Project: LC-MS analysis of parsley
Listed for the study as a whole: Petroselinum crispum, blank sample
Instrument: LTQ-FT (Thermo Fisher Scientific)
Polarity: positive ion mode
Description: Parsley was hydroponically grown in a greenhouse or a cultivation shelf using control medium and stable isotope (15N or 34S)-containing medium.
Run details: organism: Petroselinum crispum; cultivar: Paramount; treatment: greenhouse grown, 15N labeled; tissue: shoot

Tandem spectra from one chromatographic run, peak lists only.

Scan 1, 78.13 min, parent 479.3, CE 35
DOMINANT, >50%: 339.3
MAJOR, 15-50%: 337.3 338.5
MINOR, 4-15%: 463.2

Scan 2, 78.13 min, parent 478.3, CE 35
DOMINANT, >50%: 337.3
MINOR, 4-15%: 460.2

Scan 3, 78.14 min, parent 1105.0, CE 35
DOMINANT, >50%: 497.3 547.3 1075.2
MAJOR, 15-50%: 603.4 604.4 911.2

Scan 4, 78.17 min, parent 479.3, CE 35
DOMINANT, >50%: 339.3
MAJOR, 15-50%: 337.3 338.3
MINOR, 4-15%: 463.2

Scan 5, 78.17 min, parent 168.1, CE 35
DOMINANT, >50%: 153.0

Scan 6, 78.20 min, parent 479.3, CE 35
DOMINANT, >50%: 339.3
MAJOR, 15-50%: 337.3 338.4
MINOR, 4-15%: 463.2

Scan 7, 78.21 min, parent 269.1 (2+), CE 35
DOMINANT, >50%: 251.1
MAJOR, 15-50%: 211.1 241.2 254.2
MINOR, 4-15%: 109.0 147.0 149.1 191.1 206.1 209.0 223.1 225.2 227.0 233.0

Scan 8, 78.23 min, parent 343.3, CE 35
DOMINANT, >50%: 325.2
MINOR, 4-15%: 307.2 324.5

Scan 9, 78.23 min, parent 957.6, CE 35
DOMINANT, >50%: 479.1
MAJOR, 15-50%: 337.3
MINOR, 4-15%: 451.8 457.3 621.1 725.8 795.3 839.1 843.2 897.6 921.7 939.3 941.6 957.8

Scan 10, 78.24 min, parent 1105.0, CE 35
DOMINANT, >50%: 588.1 648.8 780.5 1058.7
MAJOR, 15-50%: 365.0 393.1 468.0 604.3 820.1 942.5 1041.0

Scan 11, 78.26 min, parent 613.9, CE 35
DOMINANT, >50%: 353.1
MINOR, 4-15%: 294.7 326.2 352.2 367.1 399.2 455.4 551.4 595.3

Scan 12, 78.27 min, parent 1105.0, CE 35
DOMINANT, >50%: 678.6 771.4 932.6 1017.9

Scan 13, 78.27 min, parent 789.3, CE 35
DOMINANT, >50%: 287.4 395.5 463.5 471.7 690.7 727.4 771.4
MAJOR, 15-50%: 375.3 477.5 521.3 609.3 653.1 729.1 731.4

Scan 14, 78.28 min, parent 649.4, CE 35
DOMINANT, >50%: 631.4
MAJOR, 15-50%: 219.2 233.3 271.1 301.0 367.1 379.2 475.3 487.3 488.0 516.9 548.2 567.5 591.5

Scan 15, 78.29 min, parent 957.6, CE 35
DOMINANT, >50%: 337.2 479.1
MAJOR, 15-50%: 795.4
MINOR, 4-15%: 297.1 731.4 777.5 813.5 869.3 869.9 910.6 939.1

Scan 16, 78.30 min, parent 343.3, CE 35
DOMINANT, >50%: 325.3
MINOR, 4-15%: 324.7

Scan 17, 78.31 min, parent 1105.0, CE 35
DOMINANT, >50%: 418.0 758.7 1086.5
MAJOR, 15-50%: 467.3 604.4 615.4 760.4 793.5 979.7

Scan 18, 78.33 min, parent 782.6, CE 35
DOMINANT, >50%: 651.2
MAJOR, 15-50%: 271.2 287.4 323.3 502.4 503.5 519.3 535.5 599.5 645.4 653.4 660.4 751.6 765.2

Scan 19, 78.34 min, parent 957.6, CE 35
DOMINANT, >50%: 337.3 479.1
MAJOR, 15-50%: 795.5 913.6 921.2
MINOR, 4-15%: 399.4 436.3 605.3 625.4 758.0 775.1 835.6 939.5 940.8

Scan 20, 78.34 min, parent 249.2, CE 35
DOMINANT, >50%: 228.3 236.8
MAJOR, 15-50%: 172.9 231.0
MINOR, 4-15%: 114.9 116.9 189.3 203.1 221.1 229.2 237.7

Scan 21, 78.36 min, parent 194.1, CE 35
DOMINANT, >50%: 163.0 165.0 179.0
MAJOR, 15-50%: 133.0 134.0 147.0 161.0 162.1
MINOR, 4-15%: 116.0 130.0 131.1 132.0 144.0 177.0

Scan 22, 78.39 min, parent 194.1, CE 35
DOMINANT, >50%: 163.1 165.0 179.1
MAJOR, 15-50%: 133.0 134.0 147.0 160.9 162.0
MINOR, 4-15%: 116.0 130.0 131.0 132.2 144.0 177.1

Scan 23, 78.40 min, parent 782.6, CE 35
DOMINANT, >50%: 564.8 651.2 709.3 765.3
MAJOR, 15-50%: 271.2 483.3 502.4 519.4 569.4 621.4 637.5 693.2 737.5 747.0

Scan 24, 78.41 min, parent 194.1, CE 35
DOMINANT, >50%: 163.0 165.0 179.1
MAJOR, 15-50%: 133.0 134.0 147.0 161.0 162.0
MINOR, 4-15%: 116.0 130.0 131.0 132.1 144.0 177.0

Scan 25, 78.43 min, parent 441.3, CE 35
DOMINANT, >50%: 299.3 423.2
MINOR, 4-15%: 367.2 395.2 409.2

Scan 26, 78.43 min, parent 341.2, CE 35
DOMINANT, >50%: 323.3
MAJOR, 15-50%: 149.0 243.1
MINOR, 4-15%: 177.1 191.1 217.1 285.2

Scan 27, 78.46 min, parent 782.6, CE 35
DOMINANT, >50%: 403.2 455.4 651.1 765.2
MAJOR, 15-50%: 295.0 425.8 438.4 579.6 600.3 620.4 639.6 702.4 738.9 755.0

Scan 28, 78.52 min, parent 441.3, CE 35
DOMINANT, >50%: 299.3 423.2

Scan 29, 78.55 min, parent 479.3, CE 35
DOMINANT, >50%: 337.2
MINOR, 4-15%: 461.3

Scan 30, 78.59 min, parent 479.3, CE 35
DOMINANT, >50%: 337.2
MINOR, 4-15%: 461.2

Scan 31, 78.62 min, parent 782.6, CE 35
DOMINANT, >50%: 520.5 603.8 764.2
MAJOR, 15-50%: 367.1 420.4 452.4 456.4 502.2 540.9 602.8 695.7 731.1 746.5 765.2

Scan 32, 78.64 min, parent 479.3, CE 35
DOMINANT, >50%: 337.3
MINOR, 4-15%: 461.2

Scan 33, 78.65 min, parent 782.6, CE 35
DOMINANT, >50%: 353.3 394.2 502.5 520.3 634.6 742.7 764.4
MAJOR, 15-50%: 265.1 266.0 379.5 478.5 593.5 738.5 765.1

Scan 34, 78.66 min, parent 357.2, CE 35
DOMINANT, >50%: 338.4 339.2
MAJOR, 15-50%: 269.0
MINOR, 4-15%: 149.2 163.1 191.1 209.2 257.4 286.2 297.0 309.3 310.8 314.1 328.4

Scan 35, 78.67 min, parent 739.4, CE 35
DOMINANT, >50%: 720.8 721.5
MAJOR, 15-50%: 381.2 391.5 405.0 475.0 481.0 507.3 553.3 607.2 635.4 679.5 680.4 693.6

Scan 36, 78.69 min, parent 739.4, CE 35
DOMINANT, >50%: 381.3 683.7 720.3 721.3
MAJOR, 15-50%: 271.3 375.2 403.1 433.2 475.3 495.2 559.7 607.4 639.4 649.3

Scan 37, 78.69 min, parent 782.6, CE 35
DOMINANT, >50%: 502.5 764.4
MAJOR, 15-50%: 237.3 422.8 424.3 520.5 537.2 574.3 582.5 681.0 728.9 736.1 747.0
MINOR, 4-15%: 566.5

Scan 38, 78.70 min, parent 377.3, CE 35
DOMINANT, >50%: 265.3 275.1 289.2 349.3 359.3
MAJOR, 15-50%: 137.1 281.0 303.2 309.2 315.3 317.2 319.2 333.3 368.2

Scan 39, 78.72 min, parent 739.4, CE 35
DOMINANT, >50%: 721.4
MAJOR, 15-50%: 337.7 347.1 373.2 381.1 413.3 557.4 577.4 589.9 622.4 663.8 681.5 703.4
MINOR, 4-15%: 477.1

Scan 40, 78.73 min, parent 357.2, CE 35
DOMINANT, >50%: 339.2
MAJOR, 15-50%: 338.4
MINOR, 4-15%: 191.1 213.1 233.0 271.0 277.2 296.4 297.3 310.8 321.1 325.3 327.2 342.9

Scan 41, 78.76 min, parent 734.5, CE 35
DOMINANT, >50%: 408.0 660.4 699.4 716.4 717.0
MAJOR, 15-50%: 265.1 278.0 291.7 370.5 397.3 436.2 522.4 591.4 604.2

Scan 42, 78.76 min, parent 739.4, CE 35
DOMINANT, >50%: 382.3 642.1 694.1 722.5
MAJOR, 15-50%: 368.8 383.9 400.1 425.9 451.1 540.6 616.2 643.1 654.0 702.5

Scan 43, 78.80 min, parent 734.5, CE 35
DOMINANT, >50%: 479.0 491.2 690.6 702.2 716.1
MAJOR, 15-50%: 222.0 282.5 392.2 424.3 468.2 484.2 526.1 533.5 612.3

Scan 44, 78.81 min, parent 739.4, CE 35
DOMINANT, >50%: 401.4 412.8 560.0 618.8 680.6 696.0 698.6 722.2
MAJOR, 15-50%: 271.4 370.0 444.5 557.0 625.4 652.6

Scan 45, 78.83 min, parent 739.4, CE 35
DOMINANT, >50%: 560.2 680.8 722.3
MAJOR, 15-50%: 248.9 356.2 364.6 416.5 505.4 507.1 545.4 559.5 625.3 713.3 739.7

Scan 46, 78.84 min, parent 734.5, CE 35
DOMINANT, >50%: 500.8 579.3 599.3 618.6 675.5 687.9 689.2 690.8 714.2 716.7 730.3
MAJOR, 15-50%: 277.0 384.9 485.2

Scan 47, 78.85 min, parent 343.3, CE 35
DOMINANT, >50%: 325.3
MINOR, 4-15%: 149.0 150.0 151.1 244.1 245.2 307.3 324.7

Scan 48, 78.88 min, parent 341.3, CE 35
DOMINANT, >50%: 149.0 243.2 323.3
MAJOR, 15-50%: 177.1 191.1
MINOR, 4-15%: 151.1 175.1 217.2 233.1 241.0 257.2 267.2 281.2 285.1

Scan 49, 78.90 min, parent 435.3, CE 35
DOMINANT, >50%: 271.2 417.1
MAJOR, 15-50%: 235.2 253.1
MINOR, 4-15%: 147.0 217.2 375.3 399.0 416.5

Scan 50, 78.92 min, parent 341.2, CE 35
DOMINANT, >50%: 149.1 243.1 323.2
MAJOR, 15-50%: 177.1 191.2 217.1
MINOR, 4-15%: 151.1 175.1 233.0 241.1 257.2 267.1 281.2 285.2

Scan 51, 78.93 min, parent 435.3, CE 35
DOMINANT, >50%: 271.1 417.0
MAJOR, 15-50%: 253.2
MINOR, 4-15%: 147.0 217.4 235.2 375.2 377.3 399.0

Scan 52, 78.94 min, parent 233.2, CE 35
DOMINANT, >50%: 110.9
MAJOR, 15-50%: 123.0
MINOR, 4-15%: 105.1

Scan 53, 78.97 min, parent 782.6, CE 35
DOMINANT, >50%: 271.0 509.1 739.1 765.1
MAJOR, 15-50%: 351.6 425.1 479.0 519.0 529.2 553.3 593.2 603.5 619.5 669.0

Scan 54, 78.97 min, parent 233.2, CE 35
DOMINANT, >50%: 110.9
MAJOR, 15-50%: 123.0
MINOR, 4-15%: 105.0

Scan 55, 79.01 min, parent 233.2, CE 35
DOMINANT, >50%: 111.0
MAJOR, 15-50%: 123.0
MINOR, 4-15%: 105.1

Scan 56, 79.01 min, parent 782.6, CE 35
DOMINANT, >50%: 471.4 520.2 651.3 765.1
MAJOR, 15-50%: 233.1 347.3 387.4 395.1 423.1 493.2 521.2 545.2 615.6 661.1

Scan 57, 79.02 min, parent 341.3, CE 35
DOMINANT, >50%: 149.0 243.1 323.2
MAJOR, 15-50%: 191.1
MINOR, 4-15%: 177.1 217.2 267.2 281.2 285.2

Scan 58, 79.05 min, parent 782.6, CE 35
DOMINANT, >50%: 403.1 411.1 421.0 423.4 503.4 595.4 650.9 747.6
MAJOR, 15-50%: 295.2 519.1 521.4 535.2 585.3 645.7

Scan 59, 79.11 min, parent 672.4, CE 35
DOMINANT, >50%: 580.5 637.1 654.3
MAJOR, 15-50%: 248.0 293.1 369.0 403.2 440.6 475.2 541.3 577.7 596.8 630.3 636.3

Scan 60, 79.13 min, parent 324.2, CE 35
DOMINANT, >50%: 268.1

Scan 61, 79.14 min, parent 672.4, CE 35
DOMINANT, >50%: 475.2 654.1
MAJOR, 15-50%: 313.3 331.0 479.0 481.3 500.2 506.5 515.1 524.4 598.4 622.7 629.6 635.6

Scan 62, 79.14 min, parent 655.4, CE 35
DOMINANT, >50%: 353.4 449.3 467.2 636.6 637.6
MAJOR, 15-50%: 349.2 385.2 508.5 565.2 566.4 597.0 609.3 619.4 639.7

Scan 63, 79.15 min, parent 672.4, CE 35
DOMINANT, >50%: 655.5
MAJOR, 15-50%: 321.2 383.4 401.2 403.1 427.3 451.1 499.1 563.3 579.0 585.2 587.1 630.1 654.6

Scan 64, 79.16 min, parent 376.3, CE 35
DOMINANT, >50%: 327.3
MAJOR, 15-50%: 328.4 357.4 358.5
MINOR, 4-15%: 121.9 330.5

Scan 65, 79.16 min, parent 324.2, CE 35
DOMINANT, >50%: 268.1

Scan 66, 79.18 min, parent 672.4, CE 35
DOMINANT, >50%: 293.1 654.7
MAJOR, 15-50%: 223.3 295.3 313.5 321.9 359.2 455.6 582.5 583.3 584.4 637.3 653.6 655.4

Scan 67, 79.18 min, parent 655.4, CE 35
DOMINANT, >50%: 636.6 637.5
MAJOR, 15-50%: 307.3 349.3 387.4 425.4 491.0 509.4 541.4 588.4 620.1
MINOR, 4-15%: 394.7 521.1 535.5

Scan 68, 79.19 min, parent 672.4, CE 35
DOMINANT, >50%: 485.3 587.4 655.4
MAJOR, 15-50%: 281.3 292.8 339.3 341.4 385.3 403.1 567.6 573.6 613.6 620.4 638.1

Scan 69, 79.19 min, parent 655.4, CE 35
DOMINANT, >50%: 338.3 621.3 638.0 638.8
MAJOR, 15-50%: 242.1 251.5 263.2 382.6 489.5 593.0 598.3 610.4 620.3 624.5

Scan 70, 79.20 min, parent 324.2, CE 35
DOMINANT, >50%: 268.1

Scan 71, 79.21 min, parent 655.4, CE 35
DOMINANT, >50%: 331.1 637.4
MAJOR, 15-50%: 213.4 282.1 311.4 341.3 463.2 475.1 509.5 541.6 552.8 581.8 595.2 619.7

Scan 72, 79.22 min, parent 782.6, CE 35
DOMINANT, >50%: 479.3 502.4 520.5 552.1
MAJOR, 15-50%: 239.0 493.4 498.3 582.1 601.6 620.5 664.2 698.8 711.6 767.0

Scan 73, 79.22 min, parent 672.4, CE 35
DOMINANT, >50%: 369.2 587.2 655.2 656.0
MAJOR, 15-50%: 196.9 293.1 332.0 393.2 415.4 465.3 499.5 516.6 613.3 637.8

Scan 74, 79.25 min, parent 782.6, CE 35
DOMINANT, >50%: 502.7 520.4
MAJOR, 15-50%: 227.1 453.4 462.3 532.6 540.2 604.7 617.2 666.5 694.4 753.2
MINOR, 4-15%: 256.0 297.1

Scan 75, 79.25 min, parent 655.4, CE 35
DOMINANT, >50%: 327.2 598.3 602.3 611.3 638.0
MAJOR, 15-50%: 333.3 353.9 389.3 396.0 414.5 472.0 596.3 624.6 639.6

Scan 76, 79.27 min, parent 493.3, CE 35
DOMINANT, >50%: 475.2
MAJOR, 15-50%: 415.1 419.0
MINOR, 4-15%: 165.1 348.5 382.3 399.3 403.9 405.3 411.9 433.4 450.9 479.6 483.7

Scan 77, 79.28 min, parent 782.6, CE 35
DOMINANT, >50%: 285.2 438.1 502.6 520.5 548.2 648.4 697.2 723.7
MAJOR, 15-50%: 408.2 451.3 620.4 621.7 719.6 764.6

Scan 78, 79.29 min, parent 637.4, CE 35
DOMINANT, >50%: 313.2 457.3
MINOR, 4-15%: 385.4 438.8 439.5 475.3 619.2

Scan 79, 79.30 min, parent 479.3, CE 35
DOMINANT, >50%: 337.3 461.3
MINOR, 4-15%: 417.1 435.0

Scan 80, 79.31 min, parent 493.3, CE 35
DOMINANT, >50%: 475.3
MAJOR, 15-50%: 220.9 258.2 284.9 331.6 345.0 347.7 379.0 391.2 403.2 433.4 435.3 457.7
MINOR, 4-15%: 476.7

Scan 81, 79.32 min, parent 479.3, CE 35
DOMINANT, >50%: 337.3 461.3
MINOR, 4-15%: 263.3 307.2 417.1 460.6

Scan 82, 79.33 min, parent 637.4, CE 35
DOMINANT, >50%: 313.3 457.2
MAJOR, 15-50%: 439.0
MINOR, 4-15%: 475.2 619.3

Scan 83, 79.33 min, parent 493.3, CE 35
DOMINANT, >50%: 435.5 475.2
MAJOR, 15-50%: 216.1 252.5 267.2 307.3 335.4 337.3 351.6 403.3 433.4 447.1 449.4 458.6

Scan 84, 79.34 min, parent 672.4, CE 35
DOMINANT, >50%: 347.3 593.4
MAJOR, 15-50%: 512.6
MINOR, 4-15%: 266.2 324.0 588.2 628.9 656.4

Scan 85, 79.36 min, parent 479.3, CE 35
DOMINANT, >50%: 337.3 461.1
MINOR, 4-15%: 263.2 417.2

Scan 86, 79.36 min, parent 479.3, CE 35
DOMINANT, >50%: 338.3 462.2
MINOR, 4-15%: 337.3 417.9

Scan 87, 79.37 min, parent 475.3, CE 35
DOMINANT, >50%: 313.4
MAJOR, 15-50%: 271.1 457.2
MINOR, 4-15%: 439.1

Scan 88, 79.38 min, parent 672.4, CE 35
DOMINANT, >50%: 593.6
MAJOR, 15-50%: 347.3
MINOR, 4-15%: 512.2 593.0

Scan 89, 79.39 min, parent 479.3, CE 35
DOMINANT, >50%: 338.3 462.1
MINOR, 4-15%: 337.5

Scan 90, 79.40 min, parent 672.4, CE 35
DOMINANT, >50%: 347.2 593.6
MAJOR, 15-50%: 512.6
MINOR, 4-15%: 285.0 329.3 347.8 384.0 412.4 480.8 546.5 581.1 605.0 614.4 656.4

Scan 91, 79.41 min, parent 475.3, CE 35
DOMINANT, >50%: 313.4
MAJOR, 15-50%: 271.0 457.3
